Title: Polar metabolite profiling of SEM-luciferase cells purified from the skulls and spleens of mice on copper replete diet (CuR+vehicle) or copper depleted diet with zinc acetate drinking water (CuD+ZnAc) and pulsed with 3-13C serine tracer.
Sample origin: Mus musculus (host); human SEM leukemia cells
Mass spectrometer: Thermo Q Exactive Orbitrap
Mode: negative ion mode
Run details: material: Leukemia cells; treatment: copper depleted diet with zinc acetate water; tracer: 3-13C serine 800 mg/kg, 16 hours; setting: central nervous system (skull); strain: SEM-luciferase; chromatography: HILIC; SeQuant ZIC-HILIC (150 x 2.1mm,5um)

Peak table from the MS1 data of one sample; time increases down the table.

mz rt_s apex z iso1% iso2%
183.113 863 2.0e6 - - -
195.087 863 1.6e5 - - -
81.046 863 1.1e5 - - -
178.051 863 8.6e4 - - -
197.978 865 2.4e5 - - -
205.095 865 1.5e5 - - -
175.019 865 1.4e5 - - -
272.985 866 1.1e5 - - -
178.060 866 9.9e4 - - -
277.057 867 2.0e5 - - -
136.892 867 1.5e5 - - -
254.982 868 1.0e6 1 10 -
150.056 868 8.6e4 - - -
273.884 869 1.2e5 - - -
138.020 870 1.2e6 - - -
546.977 870 1.9e5 - - -
139.999 870 1.0e5 - - -
178.015 870 8.6e4 - - -
80.965 872 1.4e6 - - -
117.020 872 1.2e6 - - -
259.047 872 2.1e5 - - -
154.004 872 1.3e5 - - -
182.046 872 8.6e4 - - -
123.999 873 2.2e6 - - -
175.033 873 1.5e5 - - -
112.937 874 2.0e5 - - -
325.912 874 1.8e5 - - -
208.986 874 1.4e5 - - -
229.977 875 1.6e6 1 9 5
236.005 878 2.0e5 - - -
94.984 878 8.8e4 - - -
116.929 880 1.5e6 - - -
185.987 880 6.9e5 - - -
134.895 880 4.0e5 - - -
217.072 880 8.9e4 - - -
138.020 881 1.1e6 - - -
112.988 881 5.9e5 - - -
111.009 882 1.7e6 - - -
125.900 882 2.0e5 - - -
155.000 886 9.1e5 - - -
381.971 886 2.4e5 - - -
715.945 887 9.7e4 - - -
94.982 888 1.3e5 - - -
187.120 888 9.9e4 - - -
357.468 889 1.3e5 - - -
125.900 890 2.1e5 - - -
356.027 890 1.0e5 - - -
272.884 893 4.8e5 - - -
373.043 893 2.2e5 - - -
531.977 894 1.1e5 - - -
293.140 894 1.0e5 - - -
197.959 894 8.8e4 - - -
125.900 895 1.7e5 - - -
117.929 898 1.7e5 - - -
254.982 900 7.7e5 1 8 -
197.978 901 2.2e5 - - -
197.980 901 2.2e5 - - -
175.017 901 1.3e5 - - -
153.992 902 9.2e4 - - -
101.025 903 1.4e6 - - -
195.906 903 3.8e5 - - -
116.929 905 1.2e6 - - -
112.988 905 4.7e5 - - -
311.881 908 2.0e5 - - -
125.900 908 1.6e5 - - -
369.005 908 1.5e5 - - -
96.970 909 1.4e6 - - -
313.878 909 1.6e5 - - -
390.033 909 1.0e5 - - -
125.900 910 2.1e5 - - -
426.956 912 1.2e6 1 19 -
106.996 913 3.3e6 - - -
96.970 913 1.4e6 - - -
215.978 913 4.5e5 - - -
178.051 913 9.6e4 - - -
186.041 913 9.2e4 - - -
164.989 913 9.0e4 - - -
147.030 914 3.3e6 - - -
378.989 914 8.8e5 - - -
155.000 914 8.1e5 - - -
100.012 914 8.6e4 - - -
105.976 915 1.3e5 - - -
410.938 916 3.0e5 - - -
153.991 916 1.4e5 - - -
292.983 916 1.2e5 - - -
167.994 916 1.1e5 - - -
366.971 918 7.0e5 - - -
167.976 918 4.2e5 1 15 -
410.932 918 4.2e5 - - -
183.971 918 2.0e5 - - -
379.992 918 1.7e5 - - -
204.977 918 1.3e5 - - -
428.951 918 1.3e5 - - -
167.035 918 8.7e4 - - -
126.986 919 1.9e5 - - -
125.900 919 1.7e5 - - -
454.925 919 1.5e5 - - -
211.966 919 1.0e5 - - -
275.980 919 1.0e5 - - -
411.190 919 8.8e4 - - -
